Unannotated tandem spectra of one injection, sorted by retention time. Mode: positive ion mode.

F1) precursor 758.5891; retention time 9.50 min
strong (>30%): 227.206
medium (5-30%): 228.208 233.196 277.227 486.270 758.587
weak (<5%): 147.084 165.095 476.290 480.289 502.276

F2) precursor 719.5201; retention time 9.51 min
strong (>30%): 719.520
weak (<5%): 227.208 228.209 264.276

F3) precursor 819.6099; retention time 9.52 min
strong (>30%): 819.610
medium (5-30%): 488.291
weak (<5%): 148.009 150.005 175.138 184.078 309.288 311.298 489.293 704.629 816.640 817.485 817.593

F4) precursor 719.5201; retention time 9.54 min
strong (>30%): 719.520
weak (<5%): 227.206 228.209 264.275

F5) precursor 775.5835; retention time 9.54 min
strong (>30%): 775.584
weak (<5%): 309.284 310.289 704.630 719.528 720.536 731.483

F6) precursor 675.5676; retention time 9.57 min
strong (>30%): 357.286 358.289
medium (5-30%): 135.120 149.136 163.152 215.185 247.176 261.191 265.258 275.207 283.269 311.279 321.264 339.275
weak (<5%): 161.136 221.159 247.247 340.279

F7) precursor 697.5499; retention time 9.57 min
strong (>30%): 697.550
medium (5-30%): 323.262
weak (<5%): 184.894 227.207 324.267 357.282 358.287 397.280 695.529

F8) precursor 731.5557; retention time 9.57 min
strong (>30%): 731.556
weak (<5%): 309.281

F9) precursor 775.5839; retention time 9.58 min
strong (>30%): 773.568 775.581
medium (5-30%): 719.530
weak (<5%): 226.958 411.198 413.203 431.215 435.349 720.541 729.456 731.481 733.486 773.463

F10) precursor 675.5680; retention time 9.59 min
strong (>30%): 357.286 358.289
medium (5-30%): 135.121 149.137 163.153 215.184 247.175 247.247 261.191 265.257 283.270 311.279 321.263 339.274
weak (<5%): 147.120 175.152 221.159 275.207

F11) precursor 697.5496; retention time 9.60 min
strong (>30%): 697.548
medium (5-30%): 323.263 694.451 695.536
weak (<5%): 227.207 311.275 321.244 322.246 324.264 397.281

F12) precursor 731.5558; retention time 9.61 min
strong (>30%): 731.556
weak (<5%): 175.119 184.892 412.294 413.200 500.314 729.447 729.537

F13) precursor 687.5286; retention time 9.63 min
strong (>30%): 687.529
weak (<5%): 281.260 357.284 625.420 626.405 648.625 666.646 685.436

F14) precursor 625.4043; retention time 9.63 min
strong (>30%): 622.039
medium (5-30%): 540.016 623.042 625.403
weak (<5%): 393.980 476.004 477.997 558.027

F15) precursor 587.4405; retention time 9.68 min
strong (>30%): 587.438
weak (<5%): 184.893 284.298 323.256 475.315 558.025 584.387

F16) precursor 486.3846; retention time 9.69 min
strong (>30%): 486.386
medium (5-30%): 184.893
weak (<5%): 123.109 158.966

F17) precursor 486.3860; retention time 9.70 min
strong (>30%): 486.386
weak (<5%): 184.893 483.393 484.484

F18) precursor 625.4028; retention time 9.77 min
strong (>30%): 622.039
medium (5-30%): 540.015 558.025 623.042 625.405
weak (<5%): 477.997

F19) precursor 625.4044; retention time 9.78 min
strong (>30%): 622.039
medium (5-30%): 477.999 540.016 623.042 625.404
weak (<5%): 393.979 455.997 476.001 558.025

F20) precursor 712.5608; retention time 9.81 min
strong (>30%): 414.308 415.314 710.544
medium (5-30%): 147.119 158.084 161.136 163.150 175.152 211.154 215.186 292.195 321.264 339.273 340.280 454.302 455.307 709.521 710.192

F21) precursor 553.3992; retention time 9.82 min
strong (>30%): 313.187 553.395
medium (5-30%): 314.191 550.639 551.643
weak (<5%): 80.951 263.207

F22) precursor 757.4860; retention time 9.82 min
strong (>30%): 757.483
medium (5-30%): 148.009 476.287 486.273 504.286 754.547
weak (<5%): 339.280 361.253 464.293 465.291 477.288 487.283 505.285 553.402 635.515 636.520 754.604 755.538

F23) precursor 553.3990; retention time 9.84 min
strong (>30%): 313.187 550.637 553.400
medium (5-30%): 263.207 314.190 315.185 551.642
weak (<5%): 551.365

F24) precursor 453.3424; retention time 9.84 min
strong (>30%): 187.040 450.299
medium (5-30%): 188.043 451.301 453.342
weak (<5%): 184.890

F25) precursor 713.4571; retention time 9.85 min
strong (>30%): 414.309 713.455
medium (5-30%): 321.264 339.278 415.311
weak (<5%): 175.151 201.167 211.152 213.171 215.183 227.188 229.200 280.195 322.274 340.275 454.303 710.528 711.551

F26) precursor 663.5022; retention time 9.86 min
strong (>30%): 663.501
medium (5-30%): 233.195 264.275 265.277 277.219 334.247 421.260 576.477 625.424 627.472 628.624 645.493 661.464
weak (<5%): 177.118 216.927 403.268 422.278 648.642

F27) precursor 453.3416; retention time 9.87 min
strong (>30%): 187.040
medium (5-30%): 188.044 450.301 451.306 453.343
weak (<5%): 184.892 205.049

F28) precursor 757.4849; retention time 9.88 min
strong (>30%): 486.270 757.482
medium (5-30%): 148.007 464.287 476.284 487.278 504.282
weak (<5%): 165.098 321.260 361.262 477.289 505.291 635.509 753.769 754.539 754.688

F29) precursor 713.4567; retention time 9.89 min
strong (>30%): 713.457
medium (5-30%): 339.272 414.305 415.311
weak (<5%): 147.121 158.086 201.169 212.136 215.183 229.163 229.206 256.826 318.207 321.263 454.303 710.523 711.166 711.509

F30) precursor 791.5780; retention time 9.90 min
strong (>30%): 791.577
medium (5-30%): 148.009 361.244 487.271 488.284
weak (<5%): 150.003 339.272 342.784 486.271 504.288 505.299 506.284 625.396 774.723 788.629 789.509 789.571

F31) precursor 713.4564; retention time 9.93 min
strong (>30%): 713.457
medium (5-30%): 355.270 414.307
weak (<5%): 158.083 201.168 211.151 243.214 245.160 309.261 310.262 321.263 337.257 339.276 356.271 415.311 430.302 710.520 711.514

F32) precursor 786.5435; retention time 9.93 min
strong (>30%): 148.007 486.274 487.277 504.283
medium (5-30%): 255.239 361.256 488.284 502.267 505.285 526.264 661.526 768.530 782.504 783.196 783.510 784.521 786.538
weak (<5%): 379.270

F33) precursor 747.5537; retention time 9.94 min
strong (>30%): 747.551
weak (<5%): 317.214 464.290 669.434 688.634 745.292 745.457

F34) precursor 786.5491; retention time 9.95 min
strong (>30%): 148.007 486.274 487.275 504.283
medium (5-30%): 255.234 339.275 361.257 379.267 488.275 502.264 505.286 661.528 662.529 768.530 783.517 784.503 786.547
weak (<5%): 362.264

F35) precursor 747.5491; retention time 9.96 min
strong (>30%): 747.551
medium (5-30%): 317.219
weak (<5%): 216.928 744.616 745.302

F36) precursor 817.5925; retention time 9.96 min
strong (>30%): 817.595
weak (<5%): 216.928 488.294 758.475

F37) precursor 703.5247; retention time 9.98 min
strong (>30%): 703.525
weak (<5%): 80.954 149.049 223.069 355.078 359.037 701.438

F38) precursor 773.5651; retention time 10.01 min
strong (>30%): 773.563
weak (<5%): 216.928 223.069 355.075 361.240 466.304 713.459

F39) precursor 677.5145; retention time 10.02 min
strong (>30%): 677.520
medium (5-30%): 435.289 436.291 590.475
weak (<5%): 674.568 675.567

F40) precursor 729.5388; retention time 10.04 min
strong (>30%): 729.537
weak (<5%): 99.082 184.895 339.297 726.631 727.289 727.509 727.706 728.014

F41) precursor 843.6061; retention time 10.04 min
strong (>30%): 843.609
weak (<5%): 277.220 309.285 675.509 677.519 782.506 840.500 840.655

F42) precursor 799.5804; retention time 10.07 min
strong (>30%): 799.581
weak (<5%): 148.010 269.258 270.254 307.271 464.297 795.567

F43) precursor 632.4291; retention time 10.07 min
strong (>30%): 632.427
medium (5-30%): 184.892 628.765 629.100 629.440 629.773 630.112
weak (<5%): 309.287

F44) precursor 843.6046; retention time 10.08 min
strong (>30%): 843.607
medium (5-30%): 782.506
weak (<5%): 307.268 308.272 677.526 783.524

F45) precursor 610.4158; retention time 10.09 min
strong (>30%): 610.414
medium (5-30%): 138.910 184.893 242.855 309.284
weak (<5%): 236.242

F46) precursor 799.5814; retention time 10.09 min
strong (>30%): 799.582
weak (<5%): 233.191 269.256 277.224 307.278 796.056 796.562 797.547

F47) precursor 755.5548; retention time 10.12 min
strong (>30%): 755.555
weak (<5%): 148.008 269.255 361.262 464.288 486.272 504.279 724.502 753.280 753.463 753.540

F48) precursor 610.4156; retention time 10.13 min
strong (>30%): 610.414
medium (5-30%): 200.955 236.244 250.261 435.279

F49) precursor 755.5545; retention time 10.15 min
strong (>30%): 755.554
medium (5-30%): 504.284
weak (<5%): 80.951 133.089 147.082 148.010 226.952 242.850 269.255 486.276 635.509 697.499 723.500 736.916 752.612 753.541 753.781

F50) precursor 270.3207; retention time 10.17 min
strong (>30%): 186.226 270.320
medium (5-30%): 254.249
weak (<5%): 88.080 184.213 187.231

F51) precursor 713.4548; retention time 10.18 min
strong (>30%): 711.531 713.456
weak (<5%): 269.252 710.543

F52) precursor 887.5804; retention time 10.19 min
strong (>30%): 591.269 592.272 609.279
medium (5-30%): 449.295 450.295 531.250 549.260 559.246 593.276 608.276 610.280 869.569 870.570 887.580
weak (<5%): 590.264 611.290 884.627

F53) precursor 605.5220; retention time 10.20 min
strong (>30%): 605.521
medium (5-30%): 323.260 324.266 603.510
weak (<5%): 184.893 216.925 224.246 236.245 250.262 308.311 321.239 603.409 603.452

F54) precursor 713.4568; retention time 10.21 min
strong (>30%): 414.307 711.533 713.457
medium (5-30%): 158.086 215.185 321.262 339.274 415.311 710.544
weak (<5%): 147.121 211.152 229.164 229.201 297.226 304.200 322.268 340.278 416.311

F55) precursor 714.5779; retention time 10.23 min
strong (>30%): 339.273 414.307 415.311 711.536
medium (5-30%): 135.120 158.085 161.136 201.170 211.153 215.185 229.166 306.210 321.263 340.277 416.311 712.533
weak (<5%): 243.179 297.261

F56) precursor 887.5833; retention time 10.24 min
strong (>30%): 591.270 592.272 609.278
medium (5-30%): 531.248 549.258 559.244 593.277 608.271 610.286 869.570 870.572 887.580
weak (<5%): 532.245 611.285

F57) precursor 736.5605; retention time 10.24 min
strong (>30%): 736.559
weak (<5%): 216.928 361.244 454.301 464.288 465.294 661.528 662.544 669.421 718.557 733.433 733.540 734.532 735.009

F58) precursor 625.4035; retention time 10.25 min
strong (>30%): 622.038 625.402
medium (5-30%): 477.999 540.017 558.026 623.043
weak (<5%): 393.976 455.995 476.002 541.017

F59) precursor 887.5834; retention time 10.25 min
strong (>30%): 591.269 592.273 609.281 887.581
medium (5-30%): 531.248 532.255 549.256 559.244 593.278 608.276 610.281 869.574 870.574
weak (<5%): 449.297 548.250 560.253 611.288

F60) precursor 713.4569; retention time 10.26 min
strong (>30%): 414.306 713.454
medium (5-30%): 339.275 415.311 710.548 711.543
weak (<5%): 135.119 149.136 158.085 175.155 215.185 227.186 229.163 243.180 252.165 321.261 322.267 340.278

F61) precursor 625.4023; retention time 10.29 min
strong (>30%): 622.038 625.402
medium (5-30%): 477.998 540.015 623.041
weak (<5%): 558.028

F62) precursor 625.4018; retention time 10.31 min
strong (>30%): 622.038 625.403
medium (5-30%): 540.016 623.041
weak (<5%): 393.979 477.999 558.026

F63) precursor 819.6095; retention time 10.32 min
strong (>30%): 819.608
weak (<5%): 283.269 284.273 285.279 758.548 759.546

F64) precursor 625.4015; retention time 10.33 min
strong (>30%): 622.038 625.401
medium (5-30%): 477.997 540.014 623.041
weak (<5%): 393.979 455.994 476.004 558.024

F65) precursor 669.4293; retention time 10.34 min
strong (>30%): 669.429
weak (<5%): 667.482 667.800

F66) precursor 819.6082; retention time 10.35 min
strong (>30%): 819.609
weak (<5%): 216.932 283.270 284.270 309.284 651.504 652.508 677.515 699.515 700.515 758.537 759.560 816.671

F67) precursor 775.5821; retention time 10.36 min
strong (>30%): 775.581
weak (<5%): 283.270 284.272 490.344 772.552 773.056 773.554

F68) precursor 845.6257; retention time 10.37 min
strong (>30%): 845.624
weak (<5%): 309.286 310.287 677.514 678.532 842.666

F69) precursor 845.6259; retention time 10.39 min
strong (>30%): 845.624
weak (<5%): 216.928 309.284 310.290 311.293 677.516

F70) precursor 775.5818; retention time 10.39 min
strong (>30%): 775.582
weak (<5%): 80.950 281.062 283.273 284.277 299.069 309.284 355.078 490.343 491.349 704.541 772.546 772.611 773.050 773.458 773.557 774.057

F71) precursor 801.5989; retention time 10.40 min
strong (>30%): 801.597
weak (<5%): 309.284 310.287

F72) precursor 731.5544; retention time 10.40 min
strong (>30%): 731.555
weak (<5%): 699.506 729.422

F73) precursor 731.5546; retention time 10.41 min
strong (>30%): 731.555
weak (<5%): 283.269 699.503 729.440

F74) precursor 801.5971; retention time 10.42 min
strong (>30%): 801.597
weak (<5%): 309.284 310.286 311.291

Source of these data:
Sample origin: Homo sapiens
MS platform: maXis
Preparation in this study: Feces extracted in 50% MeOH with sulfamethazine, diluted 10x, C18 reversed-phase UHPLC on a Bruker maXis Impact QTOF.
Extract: 50% methanol
Method: C18 RP-UHPLC, Bruker maXis Impact
Treatment: with buffer
Material: feces
Clinical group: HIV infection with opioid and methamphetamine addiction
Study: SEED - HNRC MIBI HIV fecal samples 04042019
